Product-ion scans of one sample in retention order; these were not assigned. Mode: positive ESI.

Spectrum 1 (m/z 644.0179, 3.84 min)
644.0123 : 100
641.0097 : 11
640.8936 : 14
572.7848 : 10
559.9046 : 11
554.9288 : 11
550.9828 : 12
544.1848 : 11
499.9830 : 9
494.9809 : 11
425.1433 : 12
416.2253 : 13
415.3394 : 10
397.3137 : 9
396.3004 : 10
306.0825 : 9
262.0662 : 11
240.9809 : 10
218.0443 : 9
195.0260 : 10
147.1136 : 11
145.0522 : 10

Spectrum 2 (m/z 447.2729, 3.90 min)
447.2721 : 100
445.2374 : 7
433.1435 : 6
431.3142 : 7
430.0919 : 6
413.0975 : 7
412.6714 : 12
393.1488 : 8
375.2774 : 7
371.2533 : 7
366.0844 : 7
364.8154 : 7
310.9045 : 9
305.1579 : 6
281.8560 : 6
234.8496 : 6
217.9302 : 7
204.9104 : 5
181.9821 : 7
169.0503 : 8
157.0982 : 5
155.0003 : 8

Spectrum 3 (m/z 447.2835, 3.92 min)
447.2892 : 100
430.8551 : 4
429.2903 : 4
428.1317 : 11
412.4733 : 7
387.1490 : 6
366.8703 : 7
365.1949 : 4
363.1777 : 6
329.0985 : 5
326.1437 : 4
314.8763 : 4
250.1581 : 5
242.9687 : 6
241.1988 : 5
237.0363 : 4
219.0327 : 5
189.0345 : 5
179.1363 : 4
155.0897 : 7
141.0354 : 5
140.0636 : 4

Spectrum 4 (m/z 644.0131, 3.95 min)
644.0118 : 100
641.0051 : 22
632.0519 : 8
623.7614 : 12
590.9957 : 8
545.9772 : 8
532.9777 : 8
503.3797 : 7
493.0935 : 9
487.2403 : 8
483.0940 : 9
471.5704 : 8
453.5083 : 9
429.9117 : 8
407.3535 : 8
398.2895 : 10
355.0034 : 9
345.1459 : 9
276.1509 : 7
259.0031 : 9
227.1779 : 8
125.0901 : 8

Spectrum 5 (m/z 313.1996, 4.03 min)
313.1975 : 66
311.2522 : 5
311.1449 : 6
310.0906 : 6
288.0318 : 7
271.1527 : 9
271.0161 : 7
266.2647 : 6
260.9250 : 6
260.0961 : 8
242.0928 : 6
233.9783 : 6
231.9131 : 6
222.9198 : 5
163.0747 : 6
149.0587 : 100
127.0510 : 5
125.8783 : 7
106.0401 : 6
105.0405 : 6
95.0486 : 10
85.0292 : 7

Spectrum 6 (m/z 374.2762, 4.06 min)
372.2371 : 10
371.8962 : 11
356.2680 : 30
356.2249 : 11
355.2647 : 100
337.9423 : 10
337.2519 : 29
313.2121 : 11
260.8976 : 12
254.2133 : 11
254.1709 : 13
237.1646 : 12
230.1737 : 11
217.1542 : 21
213.1618 : 13
195.1352 : 17
193.1164 : 14
161.1302 : 33
159.1195 : 12
145.1011 : 26
132.1431 : 12
129.0983 : 10

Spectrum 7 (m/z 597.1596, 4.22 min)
318.1749 : 14
299.1401 : 14
287.1748 : 17
221.1392 : 26
219.1198 : 22
210.1158 : 13
208.1282 : 14
203.1020 : 16
199.1348 : 28
199.0880 : 15
177.1131 : 70
168.1074 : 14
166.0917 : 17
155.0989 : 18
146.0951 : 65
144.0763 : 16
133.0855 : 97
124.0776 : 27
102.0673 : 18
89.0597 : 100
87.0424 : 14
80.0565 : 26

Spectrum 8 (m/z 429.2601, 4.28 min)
429.2614 : 100
408.1258 : 7
400.0099 : 3
374.1367 : 3
371.0789 : 3
367.8887 : 3
360.0107 : 4
357.1077 : 3
346.0700 : 3
330.6583 : 3
326.8826 : 3
288.0998 : 4
285.0492 : 3
265.2037 : 3
241.0720 : 4
227.9509 : 3
226.9003 : 4
225.1236 : 4
178.1261 : 4
153.0881 : 3
86.0978 : 4
77.0051 : 3

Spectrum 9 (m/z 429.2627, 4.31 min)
429.2654 : 100
402.2825 : 7
395.2503 : 7
391.9421 : 8
389.1311 : 7
386.1120 : 10
377.0533 : 11
369.0307 : 8
367.1788 : 8
351.3991 : 9
327.1387 : 11
322.1243 : 12
295.2146 : 6
255.1630 : 7
229.1563 : 8
213.1754 : 9
198.1418 : 9
157.0135 : 6
134.9946 : 7
124.0820 : 10
109.0619 : 7
85.0689 : 10

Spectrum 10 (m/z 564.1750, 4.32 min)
292.9102 : 11
254.1463 : 8
232.1334 : 9
221.1413 : 36
208.1176 : 7
199.1233 : 16
190.1210 : 10
185.7784 : 7
177.1122 : 42
168.1067 : 17
166.0888 : 14
155.1003 : 33
146.0936 : 19
144.0780 : 9
134.0887 : 8
133.0863 : 100
124.0813 : 45
117.0907 : 7
102.0678 : 43
89.0607 : 80
87.0455 : 13
80.0559 : 23

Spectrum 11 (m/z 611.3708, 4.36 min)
287.1635 : 6
279.8440 : 7
254.1411 : 8
243.1519 : 15
221.1390 : 22
212.1320 : 6
199.1255 : 17
177.1126 : 58
168.1086 : 16
168.0871 : 6
166.0908 : 16
155.1013 : 36
146.0938 : 26
144.0773 : 11
133.0860 : 100
131.0723 : 10
124.0822 : 44
117.0904 : 6
102.0683 : 24
89.0602 : 75
87.0462 : 19
80.0561 : 18

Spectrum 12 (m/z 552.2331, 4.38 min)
529.2108 : 29
413.2369 : 22
283.1525 : 10
265.1636 : 14
251.0818 : 10
235.7913 : 13
233.7937 : 10
221.1429 : 19
188.1048 : 20
178.1152 : 10
177.1115 : 59
168.1095 : 12
166.0944 : 13
155.1007 : 15
146.0942 : 25
144.0772 : 16
134.0889 : 10
133.0873 : 77
124.0807 : 36
102.0683 : 59
89.0604 : 100
80.0566 : 27

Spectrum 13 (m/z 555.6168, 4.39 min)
529.2130 : 28
512.2022 : 16
511.2065 : 17
414.2389 : 14
413.2441 : 15
395.2193 : 17
265.1469 : 14
243.1524 : 17
221.1378 : 23
210.1222 : 17
188.1004 : 12
177.1110 : 44
168.1070 : 20
155.1001 : 20
146.0901 : 12
144.0784 : 14
133.0861 : 100
124.0798 : 52
102.0687 : 39
89.0609 : 70
87.0457 : 13
80.0553 : 16

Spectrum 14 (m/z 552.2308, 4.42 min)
530.2198 : 29
529.2131 : 100
512.2035 : 12
511.1959 : 18
494.1969 : 10
493.1976 : 47
449.2577 : 10
431.2457 : 28
414.2365 : 23
413.2330 : 47
395.2212 : 20
385.2331 : 8
288.9163 : 8
272.1100 : 8
221.1367 : 12
217.1989 : 11
177.1114 : 12
155.0995 : 8
133.0860 : 24
124.0796 : 10
102.0698 : 16
89.0585 : 14

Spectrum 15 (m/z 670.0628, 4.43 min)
645.0565 : 12
622.0218 : 26
569.6252 : 13
545.8448 : 11
518.5443 : 11
470.3183 : 11
356.0127 : 12
328.2174 : 12
309.1827 : 12
301.8471 : 13
282.1545 : 18
221.1354 : 27
216.9615 : 14
177.1137 : 33
176.1002 : 14
175.0986 : 16
146.0932 : 13
134.0867 : 20
133.0881 : 100
124.0795 : 28
89.0605 : 63
80.0555 : 18

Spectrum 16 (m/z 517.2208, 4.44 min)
517.2170 : 53
515.1994 : 12
452.0881 : 8
448.1719 : 8
422.9446 : 8
412.4750 : 8
378.0951 : 9
374.2942 : 10
265.1786 : 9
255.1086 : 8
232.1314 : 11
221.1409 : 13
190.0771 : 9
180.8246 : 8
142.9383 : 100
133.0834 : 45
124.0799 : 33
117.9972 : 9
106.0349 : 8
87.0470 : 9
83.0499 : 8
80.0552 : 16

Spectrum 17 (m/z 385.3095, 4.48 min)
385.3146 : 100
383.3384 : 8
383.2469 : 15
377.1954 : 12
370.0281 : 9
349.2864 : 15
343.0974 : 10
325.2248 : 11
323.2747 : 9
314.9302 : 12
303.1198 : 9
281.2229 : 12
269.2263 : 8
213.1628 : 11
187.1477 : 15
185.1422 : 10
148.1204 : 8
145.1072 : 8
131.0871 : 10
129.0917 : 13
121.0356 : 8
111.0800 : 8

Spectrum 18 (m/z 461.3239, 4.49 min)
461.3199 : 100
459.3499 : 7
458.7415 : 8
428.0794 : 6
395.3413 : 12
351.9598 : 7
328.9872 : 10
302.1039 : 6
290.9056 : 6
285.1204 : 9
274.0610 : 7
268.1066 : 6
262.0984 : 6
244.9053 : 7
232.8889 : 7
221.1422 : 11
214.8913 : 7
197.1346 : 6
196.0858 : 11
191.1394 : 6
162.0545 : 7
122.1026 : 7

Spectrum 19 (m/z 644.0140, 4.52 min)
644.0121 : 100
585.2866 : 11
563.2614 : 10
515.2085 : 11
472.9359 : 9
472.2390 : 17
457.2920 : 10
445.3862 : 12
415.3210 : 11
379.0623 : 10
370.0671 : 8
348.9056 : 9
339.9233 : 10
327.2104 : 11
285.1866 : 10
177.0971 : 8
168.1015 : 8
166.1015 : 8
158.9218 : 10
149.1318 : 20
124.0809 : 10
97.0285 : 8

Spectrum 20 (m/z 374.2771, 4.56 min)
374.2766 : 9
357.2683 : 3
356.2664 : 25
355.2634 : 100
337.2516 : 6
273.1856 : 4
254.2023 : 7
247.1681 : 3
245.1534 : 7
239.1795 : 10
227.1786 : 4
227.1431 : 3
213.1637 : 7
211.1480 : 3
199.1471 : 6
185.1335 : 4
159.1174 : 4
157.1029 : 3
147.1175 : 4
145.1017 : 6
133.1013 : 3
119.0861 : 3

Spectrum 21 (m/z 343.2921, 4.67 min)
341.2452 : 8
325.8505 : 9
325.2582 : 10
309.0846 : 7
300.0083 : 13
273.1620 : 9
246.1408 : 9
242.9563 : 9
241.2348 : 33
240.2311 : 100
240.1862 : 14
232.9871 : 10
215.0768 : 7
203.2110 : 9
179.9289 : 7
163.1199 : 6
130.9347 : 7
125.0376 : 8
115.0298 : 7
109.1016 : 16
105.0371 : 16
95.0832 : 8

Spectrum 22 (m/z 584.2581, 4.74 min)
584.2628 : 100
510.2290 : 13
495.2111 : 19
495.1584 : 14
458.2646 : 15
450.2046 : 15
445.0933 : 16
422.7643 : 18
391.0360 : 15
313.1914 : 13
298.1237 : 29
297.1257 : 52
283.1329 : 16
247.1100 : 12
245.1567 : 15
239.1458 : 13
226.9794 : 13
226.1199 : 18
209.1088 : 19
159.1212 : 13
146.0896 : 13
118.0046 : 15

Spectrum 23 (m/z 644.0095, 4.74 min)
644.0094 : 100
641.0101 : 7
623.0643 : 7
622.0205 : 9
620.5651 : 9
571.4980 : 6
567.7530 : 7
553.1664 : 11
549.9347 : 7
546.1924 : 6
499.2139 : 7
493.2818 : 8
481.6629 : 7
427.4440 : 8
404.2906 : 7
398.4423 : 8
355.0587 : 8
306.9924 : 6
300.1473 : 6
163.0788 : 6
124.0771 : 8
113.0620 : 9

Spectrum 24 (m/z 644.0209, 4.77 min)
644.0144 : 100
564.6789 : 16
537.3760 : 9
502.2184 : 13
494.5976 : 9
486.2256 : 10
483.1342 : 10
481.8222 : 9
481.1319 : 9
430.4801 : 11
379.2471 : 9
335.2247 : 10
307.9892 : 10
296.1684 : 12
285.2798 : 9
207.0272 : 9
199.1271 : 11
188.1011 : 11
148.0583 : 10
139.9970 : 9
118.9722 : 9
80.0558 : 13

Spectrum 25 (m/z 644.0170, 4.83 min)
644.0082 : 100
623.0393 : 6
550.9962 : 6
530.2582 : 6
527.0891 : 7
522.5161 : 9
499.0983 : 9
474.9702 : 6
460.1917 : 8
459.0205 : 9
448.8042 : 7
440.9930 : 6
403.2021 : 6
375.0142 : 7
354.9741 : 5
337.1029 : 5
308.9126 : 6
290.9019 : 8
237.1108 : 7
196.0828 : 6
169.0288 : 10
102.0709 : 11

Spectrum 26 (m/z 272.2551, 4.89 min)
255.2298 : 28
254.2487 : 100
231.1623 : 25
214.9185 : 18
209.1895 : 25
179.1129 : 34
161.0085 : 17
156.0207 : 38
107.0221 : 31
105.0314 : 16
95.0835 : 43
95.0182 : 17

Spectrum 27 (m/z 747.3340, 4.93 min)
745.3145 : 7
727.0723 : 8
705.9751 : 6
683.4932 : 7
675.9079 : 7
626.6440 : 8
585.2811 : 13
585.2506 : 13
498.8496 : 6
462.1909 : 17
461.1851 : 30
457.1632 : 14
434.1913 : 6
429.1687 : 10
370.4501 : 8
358.1569 : 6
346.4167 : 8
300.1406 : 29
299.1377 : 100
288.8160 : 6
184.1113 : 7
170.9017 : 6

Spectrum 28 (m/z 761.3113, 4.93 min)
761.3079 : 15
759.2912 : 18
725.3638 : 9
604.3397 : 8
584.2680 : 10
583.2559 : 14
564.0354 : 7
493.1235 : 8
490.5737 : 9
477.1752 : 10
476.1792 : 18
475.1767 : 51
475.0782 : 8
457.1684 : 15
406.0462 : 8
300.1417 : 18
299.1394 : 100
297.1264 : 14
293.1448 : 7
263.9359 : 9
249.9857 : 8
133.1027 : 12

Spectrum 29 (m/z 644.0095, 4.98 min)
644.0134 : 100
642.3590 : 8
594.9016 : 8
539.8787 : 8
538.1216 : 8
534.9146 : 8
503.2226 : 20
468.6761 : 9
454.2610 : 11
447.0901 : 8
405.1266 : 8
398.8789 : 7
397.3181 : 7
395.0457 : 10
344.0016 : 8
324.0567 : 8
280.9852 : 9
273.0639 : 8
248.0198 : 9
236.8896 : 9
132.9758 : 11
118.9205 : 8

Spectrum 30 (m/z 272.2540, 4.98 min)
272.2565 : 100
254.2495 : 8
252.0769 : 8
250.2199 : 13
249.0681 : 8
232.0115 : 5
230.1385 : 6
228.1274 : 6
222.0001 : 6
217.1511 : 10
213.0169 : 10
209.0780 : 7
200.1205 : 12
183.0518 : 6
162.1130 : 11
143.0876 : 8
105.0637 : 8
104.0734 : 6
98.9861 : 5
81.0706 : 9

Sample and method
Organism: Homo sapiens
Mass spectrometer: impact
Preparation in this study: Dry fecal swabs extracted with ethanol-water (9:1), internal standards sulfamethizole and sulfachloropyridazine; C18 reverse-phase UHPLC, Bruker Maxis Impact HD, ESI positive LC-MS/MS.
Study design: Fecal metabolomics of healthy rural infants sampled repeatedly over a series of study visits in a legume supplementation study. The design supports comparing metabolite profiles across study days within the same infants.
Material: feces
Extract: ethanol-water (9:1)
Method: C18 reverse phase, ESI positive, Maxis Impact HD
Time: day 2
Clinical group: healthy
Title: Malawi Legume Study
Tags: Stool, metabolomics
